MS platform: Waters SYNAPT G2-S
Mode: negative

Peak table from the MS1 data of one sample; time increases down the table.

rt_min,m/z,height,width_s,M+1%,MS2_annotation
0.76,254.982,2.1e4,12,-,
0.76,260.874,8.4e3,17,-,
0.76,300.039,4.9e3,12,-,
0.76,380.826,3.5e3,17,-,
0.85,191.020,7.6e5,17,5,C6H8O7 [M-H]-
0.85,111.009,3.9e5,13,-,
0.85,167.021,1.8e5,13,-,
0.85,173.009,4.6e4,13,7,
0.85,129.019,4.1e4,17,4,
0.85,124.991,1.2e4,17,-,
0.85,147.030,7.9e3,17,-,
0.85,133.051,7.0e3,13,-,
0.85,154.999,5.3e3,13,-,
0.85,175.025,4.8e3,17,-,
0.85,154.062,3.6e3,17,-,
0.85,127.051,2.2e3,17,-,
0.91,216.910,4.9e4,20,-,
0.91,456.809,5.4e3,17,-,
0.91,194.927,4.7e3,17,-,
0.91,358.840,4.4e3,17,-,
0.91,218.905,3.8e3,17,-,
0.91,243.063,2.5e3,17,-,
0.91,216.034,2.1e3,20,-,
0.99,405.027,2.0e4,15,15,
0.99,310.969,2.0e4,15,-,
0.99,338.087,1.9e4,24,18,
0.99,430.919,5.8e3,12,-,
0.99,347.946,5.2e3,17,-,
0.99,258.992,4.4e3,15,-,
0.99,452.900,4.0e3,12,-,
0.99,435.957,3.5e3,15,-,
0.99,348.924,2.7e3,17,-,
1.04,227.997,8.0e4,17,8,C8H6NO5S-
1.04,332.951,1.2e4,17,8,
1.04,427.009,8.0e3,12,-,
1.04,148.040,5.2e3,17,-,
1.04,442.005,4.1e3,17,-,
1.04,354.932,2.1e3,17,-,
1.04,363.880,2.1e3,17,-,
1.04,220.976,2.0e3,20,-,
1.10,128.035,6.3e3,15,-,
1.10,195.033,4.7e3,15,-,
1.10,188.056,2.5e3,24,-,
1.10,387.017,2.0e3,20,-,
1.18,222.991,4.0e4,16,-,
1.18,189.040,1.0e4,13,-,
1.18,218.996,1.0e4,16,-,
1.18,302.051,5.3e3,16,-,
1.18,342.043,3.9e3,16,-,
1.18,365.134,3.0e3,20,-,
1.18,342.941,2.2e3,12,-,
1.24,260.023,1.1e5,17,9,
1.24,225.062,8.9e4,17,8,
1.24,197.068,7.1e4,17,7,
1.24,221.066,9.1e3,13,-,
1.24,191.001,7.2e3,17,-,
1.24,263.022,7.0e3,21,-,
1.24,154.062,6.6e3,21,-,
1.24,127.051,4.0e3,17,-,
1.24,343.066,4.0e3,25,-,
1.24,379.971,3.8e3,17,-,
1.24,301.055,3.3e3,17,-,
1.24,140.046,3.0e3,12,-,
1.24,180.067,2.5e3,17,16,
1.24,365.048,2.0e3,25,33,
1.32,224.078,4.9e5,13,7,C8H10N5O3-
1.32,150.042,5.5e4,17,-,C5H4N5O-
1.32,238.058,3.1e4,17,11,
1.32,260.039,3.1e4,13,10,
1.32,192.981,2.7e4,17,-,
1.32,133.015,9.0e3,17,-,
1.32,292.066,8.8e3,17,10,
1.32,358.009,8.2e3,17,-,
1.32,344.031,7.6e3,13,-,
1.32,282.037,6.6e3,13,-,
1.32,147.030,6.6e3,17,-,
1.32,276.013,2.4e3,13,-,
1.38,188.986,4.7e3,17,-,
1.38,205.035,4.5e3,17,-,
1.38,284.034,2.8e3,13,-,
1.46,324.072,3.6e4,15,13,
1.46,232.028,4.7e3,15,-,
1.46,113.024,3.9e3,32,-,
1.46,444.023,3.4e3,20,-,
1.46,161.046,3.2e3,20,-,
1.46,382.030,2.2e3,20,-,
1.51,258.007,2.7e4,28,11,C9H8NO6S-
1.51,182.045,2.0e4,25,-,
1.51,138.056,1.1e4,12,-,
1.51,197.045,1.1e4,16,-,
1.51,204.981,1.1e4,16,9,
1.51,144.067,7.9e3,16,-,
1.51,180.053,6.9e3,12,-,
1.51,137.024,3.7e3,12,-,
1.51,202.018,2.2e3,16,-,
1.57,215.103,1.3e4,15,-,
1.57,319.067,1.3e4,15,13,
1.65,181.037,3.5e5,13,-,
1.65,385.062,2.3e4,21,-,C12H10N8NaO6-
1.65,138.031,1.6e4,13,-,
1.65,164.072,2.6e3,16,-,
1.65,383.119,2.2e3,15,-,
1.71,315.072,2.8e3,21,-,
1.71,216.033,2.5e3,21,-,
1.71,310.115,2.2e3,20,-,
1.79,165.042,3.7e5,12,6,C6H5N4O2-
1.79,225.088,1.5e4,13,-,
1.79,197.045,9.6e3,17,-,
1.79,270.109,9.3e3,17,-,
1.79,108.021,8.8e3,37,-,
1.79,147.066,4.1e3,17,-,
1.79,154.050,3.9e3,12,-,
1.85,338.088,2.4e5,17,13,
1.85,158.082,2.9e4,29,-,
1.85,329.087,1.7e4,20,-,
1.85,355.089,1.3e4,28,-,
1.85,279.099,1.1e4,20,-,
1.85,368.098,9.4e3,25,-,
1.85,301.056,8.5e3,17,-,
1.85,162.022,7.8e3,25,-,
1.85,220.976,6.2e3,20,-,
1.85,241.976,5.4e3,17,-,
1.85,128.035,3.8e3,34,-,
1.85,173.082,2.9e3,29,-,
1.93,195.052,1.1e6,16,-,
1.93,206.997,2.7e5,12,-,
1.93,227.997,2.2e5,20,7,C8H6NO5S-
1.93,180.029,8.7e4,12,-,
1.93,218.997,5.0e4,16,8,
1.93,303.072,4.8e4,12,-,
1.93,274.002,2.6e4,24,-,C9H8NO7S-
1.93,148.040,2.4e4,16,-,
1.93,232.976,1.7e4,16,-,
1.93,249.007,8.3e3,16,-,
1.93,278.070,6.8e3,12,-,
1.93,161.046,3.9e3,17,-,
1.93,139.040,3.6e3,33,-,
1.93,277.002,3.3e3,16,-,
1.93,403.119,3.1e3,16,-,
1.93,189.077,2.9e3,29,-,
1.93,291.017,2.5e3,29,-,
1.93,124.017,2.5e3,12,-,
1.99,242.013,1.6e6,12,-,C9H8NO5S-
1.99,246.992,3.2e5,17,7,C8H7O7S-
1.99,324.072,1.9e5,12,-,C14H14NO8-
1.99,216.981,7.2e4,17,-,
1.99,167.035,7.1e4,17,-,
1.99,162.056,6.3e4,12,-,
1.99,147.032,2.0e4,17,-,
1.99,340.070,1.3e4,17,-,
1.99,369.082,1.1e4,17,-,
1.99,354.083,1.0e4,24,-,
1.99,272.023,1.0e4,16,-,
1.99,153.019,1.0e4,17,-,
1.99,343.103,9.3e3,17,-,
1.99,160.040,8.8e3,17,-,
1.99,371.082,8.2e3,20,-,
1.99,246.008,8.1e3,24,-,
1.99,193.035,8.0e3,17,-,
1.99,353.087,7.9e3,21,-,
1.99,427.123,5.6e3,12,-,
1.99,178.051,5.4e3,24,-,
1.99,286.038,5.1e3,25,-,
1.99,356.099,4.4e3,24,-,
1.99,415.123,4.0e3,21,-,
1.99,277.038,4.0e3,17,-,
1.99,335.043,3.6e3,25,-,
1.99,367.066,2.2e3,24,-,
1.99,352.068,2.2e3,20,-,
1.99,401.108,2.0e3,20,-,
2.05,204.981,2.5e5,12,-,C6H5O6S-
2.05,194.046,1.7e5,12,-,
2.05,230.013,1.1e5,16,-,
2.05,150.056,6.5e4,29,-,
2.05,137.024,5.9e4,25,-,
2.05,247.028,5.5e4,16,-,
2.05,258.008,4.5e4,20,-,
2.05,224.056,4.1e4,25,-,
2.05,151.040,3.4e4,12,-,
2.05,211.061,2.7e4,21,-,
2.05,125.024,2.6e4,12,-,
2.05,449.075,2.1e4,16,17,
2.05,543.133,1.6e4,25,-,
2.05,375.129,1.3e4,16,-,
2.05,100.004,1.3e4,25,-,
2.05,413.108,1.2e4,25,-,
2.05,111.009,1.1e4,21,-,
2.05,227.103,7.9e3,12,-,
2.05,443.118,5.9e3,21,-,
2.05,261.044,5.0e3,17,-,
2.05,361.150,5.0e3,49,-,
2.05,399.093,4.5e3,16,-,
2.05,187.061,3.6e3,20,-,
2.05,180.067,3.4e3,25,-,
2.05,288.055,3.4e3,29,-,
2.05,145.051,3.2e3,20,-,
2.05,429.102,3.2e3,17,-,
2.05,123.009,2.9e3,29,-,
2.05,393.134,2.8e3,17,-,
2.05,231.086,2.8e3,21,-,
2.13,188.986,1.8e6,17,-,C6H5O5S-
2.13,109.029,2.4e5,13,-,
2.13,371.098,9.5e4,17,-,
2.13,121.029,3.3e4,21,-,
2.13,303.017,2.1e4,17,-,
2.13,355.103,1.7e4,21,-,
2.13,305.033,1.7e4,17,-,
2.13,223.061,1.4e4,21,-,
2.13,258.044,9.1e3,21,-,
2.13,285.061,7.6e3,16,-,
2.13,217.018,7.3e3,21,-,
2.13,403.160,5.7e3,37,-,
2.13,401.145,3.7e3,41,-,
2.13,347.096,3.1e3,21,-,
2.19,261.007,3.3e6,13,8,
2.19,275.023,1.7e6,17,-,C10H11O7S-
2.19,273.007,8.7e5,17,-,
2.19,193.050,2.2e5,12,-,
2.19,181.051,1.8e5,17,-,
2.19,233.012,9.0e4,17,9,
2.19,258.991,6.0e4,17,-,
2.19,195.066,3.9e4,12,-,
2.19,134.037,2.8e4,17,-,
2.19,135.045,2.8e4,17,-,
2.19,282.989,2.2e4,13,-,
2.19,179.035,2.0e4,17,-,
2.19,137.061,1.9e4,17,-,
2.19,242.997,1.3e4,32,-,
2.19,149.061,9.8e3,22,-,
2.19,153.056,8.8e3,29,-,
2.19,359.134,8.3e3,17,19,
2.19,333.028,6.4e3,21,-,
2.19,163.040,6.0e3,17,-,
2.19,341.087,5.1e3,29,-,
2.19,119.050,3.5e3,21,-,
2.27,203.002,6.2e5,17,6,C7H7O5S-
2.27,245.012,3.3e5,17,-,3-(3-Hydroxyphenyl)propionic acid sulfate; C9H10O6S [M-H]-
2.27,172.991,2.0e5,17,-,C6H5O4S-
2.27,123.045,3.2e4,24,-,
2.27,369.082,3.1e4,17,-,
2.27,357.082,2.4e4,20,-,
2.27,252.087,1.2e4,17,-,
2.27,165.056,1.1e4,17,-,
2.27,215.092,9.1e3,17,-,
2.27,383.097,6.7e3,17,-,
2.27,259.028,6.4e3,20,-,
2.27,385.112,5.7e3,29,-,
2.27,399.129,5.7e3,20,-,
2.27,403.196,3.7e3,34,-,
2.27,333.064,2.5e3,34,-,
2.27,225.077,2.4e3,41,-,
2.33,212.003,7.0e6,17,15,C8H6NO4S-
2.33,132.045,9.2e4,17,-,
2.41,178.051,3.0e6,12,8,C9H8NO3-
2.41,263.103,5.4e5,12,-,C13H15N2O4-
2.41,338.088,3.7e5,20,-,
2.41,145.062,1.4e5,12,-,
2.41,326.087,1.1e5,24,-,
2.41,250.072,9.6e4,24,-,
2.41,369.118,6.9e4,12,19,
2.41,175.025,3.4e4,16,6,
2.41,113.024,3.4e4,16,-,
2.41,383.043,2.8e4,16,16,
2.41,162.056,2.5e4,24,-,
2.41,401.180,1.9e4,20,24,
2.41,217.108,1.2e4,16,-,
2.41,377.144,7.5e3,16,-,
2.41,357.118,7.3e3,29,20,
2.41,261.134,5.4e3,24,-,
2.41,147.033,5.0e3,24,-,
2.41,305.106,4.5e3,20,-,
2.41,498.093,3.0e3,17,-,
2.41,417.175,2.0e3,33,-,
2.47,287.023,6.4e5,17,-,
2.47,367.103,1.1e5,20,17,C17H19O9-
2.47,230.997,9.1e4,17,-,
2.47,242.013,4.8e4,20,-,
2.47,207.066,3.7e4,20,-,
2.47,241.119,3.3e4,17,11,
2.47,151.040,2.2e4,17,-,
2.47,289.038,2.0e4,12,-,
2.47,191.056,1.9e4,16,-,
2.47,415.032,1.8e4,17,16,
2.47,525.124,7.5e3,32,-,
2.47,399.165,5.4e3,17,22,
2.47,301.038,3.2e3,29,-,
2.47,379.160,3.1e3,41,-,
2.47,213.077,2.5e3,29,-,
2.47,209.082,2.3e3,34,-,
2.47,389.086,2.2e3,29,-,
2.53,230.013,4.9e5,16,-,
2.53,150.056,5.7e4,16,-,C8H8NO2-
2.53,393.049,3.4e4,16,-,
2.53,259.118,2.9e4,16,-,
2.53,226.018,1.8e4,20,-,
2.53,331.049,6.7e3,20,-,
2.53,281.101,6.0e3,16,-,
2.53,363.165,4.9e3,46,-,
2.53,343.139,4.5e3,20,-,
2.53,180.066,4.0e3,20,-,
2.61,193.035,9.8e4,17,-,
2.61,299.077,1.8e4,29,-,
2.61,215.092,1.1e4,17,-,
2.61,288.123,6.5e3,29,-,
2.61,131.036,6.1e3,20,-,
2.61,257.012,5.5e3,17,-,
2.61,439.123,4.4e3,29,-,
2.61,103.004,3.4e3,29,-,
2.61,429.176,2.8e3,29,-,
2.61,157.015,2.1e3,20,-,
2.61,237.075,2.1e3,46,-,
2.61,331.013,2.0e3,20,-,
2.67,201.113,3.4e4,25,-,
2.67,379.102,1.7e4,25,-,
2.67,172.098,1.1e4,17,-,
2.67,341.123,1.0e4,20,-,
2.67,347.134,9.3e3,17,-,
2.67,243.124,6.5e3,20,-,
2.67,241.108,5.3e3,24,-,
2.67,259.028,4.6e3,17,-,
2.67,395.059,4.4e3,17,-,
2.67,329.034,4.2e3,17,-,
2.67,405.176,3.2e3,54,-,
2.67,177.056,2.8e3,32,-,
2.67,225.113,2.7e3,17,-,
2.67,345.154,2.5e3,32,-,
2.75,203.002,3.2e5,12,6,C7H7O5S-
2.75,350.088,6.2e4,17,-,
2.75,230.997,3.6e4,17,-,
2.75,123.045,3.2e4,17,-,
2.75,239.091,1.6e4,12,-,
2.75,151.040,1.4e4,12,-,
2.75,199.098,5.9e3,12,-,
2.75,415.161,4.8e3,12,-,
2.75,349.149,2.7e3,29,-,
2.81,187.098,9.5e4,12,-,
2.89,187.008,6.3e6,15,-,C7H7O4S-
2.89,107.050,5.9e5,12,-,
2.89,173.082,1.4e4,20,-,
2.95,195.066,5.3e4,12,-,
2.95,495.223,3.9e4,24,-,
2.95,405.046,1.5e4,17,-,
2.95,217.018,1.5e4,17,-,
2.95,273.007,1.4e4,17,-,
2.95,246.992,2.0e3,12,-,
3.01,203.002,8.7e4,12,-,C7H7O5S-
3.01,373.113,2.0e4,12,-,
3.01,395.096,8.4e3,15,-,
3.01,359.134,8.3e3,28,19,
3.01,427.197,4.5e3,24,-,
3.01,227.128,3.6e3,32,-,
3.09,375.129,3.0e4,17,15,
3.09,401.142,2.0e4,20,-,
3.09,368.080,1.7e4,25,25,
3.09,383.097,1.1e4,17,-,
3.09,397.111,1.0e4,20,19,
3.09,237.074,6.0e3,17,-,
3.09,255.135,5.0e3,32,-,
3.09,263.103,3.9e3,28,12,
3.09,527.249,3.7e3,37,28,
3.09,199.098,3.6e3,28,-,
3.09,145.062,3.5e3,17,-,
3.15,185.082,4.0e4,17,-,
3.15,283.028,2.4e4,12,-,
3.15,193.051,1.9e4,13,-,
3.15,206.082,1.6e4,17,-,
3.15,439.160,8.8e3,20,-,
3.15,229.018,6.1e3,12,-,
3.15,203.071,5.6e3,12,-,
3.15,437.108,5.4e3,21,-,
3.15,171.103,5.3e3,25,-,
3.15,178.051,5.0e3,45,11,
3.15,439.123,4.8e3,17,-,
3.15,165.056,4.4e3,17,-,
3.15,164.072,3.8e3,28,-,
3.15,443.156,3.5e3,17,-,
3.15,445.171,2.9e3,21,-,
3.15,403.160,2.5e3,32,-,
3.15,149.061,2.4e3,17,-,
3.15,147.045,2.1e3,21,-,
3.23,239.090,3.9e4,17,-,C10H16NaO5-
3.23,212.002,2.0e4,17,10,
3.23,243.124,1.7e4,17,-,
3.23,219.124,1.5e4,17,-,
3.23,265.106,6.4e3,17,-,
3.23,478.171,5.2e3,25,-,
3.23,299.161,3.6e3,24,-,
3.23,497.238,3.4e3,21,30,
3.23,162.023,3.3e3,17,-,
3.23,307.078,2.9e3,20,-,
3.23,411.128,2.6e3,17,-,
3.23,199.134,2.5e3,28,-,
3.23,349.149,2.1e3,12,-,
3.29,195.066,1.5e4,17,-,C10H11O4-
3.29,287.150,1.3e4,13,-,
3.29,297.044,7.0e3,17,-,
3.29,341.124,6.9e3,25,-,
3.29,369.118,5.7e3,28,-,
3.29,313.166,5.4e3,25,-,
3.29,249.077,5.2e3,28,-,
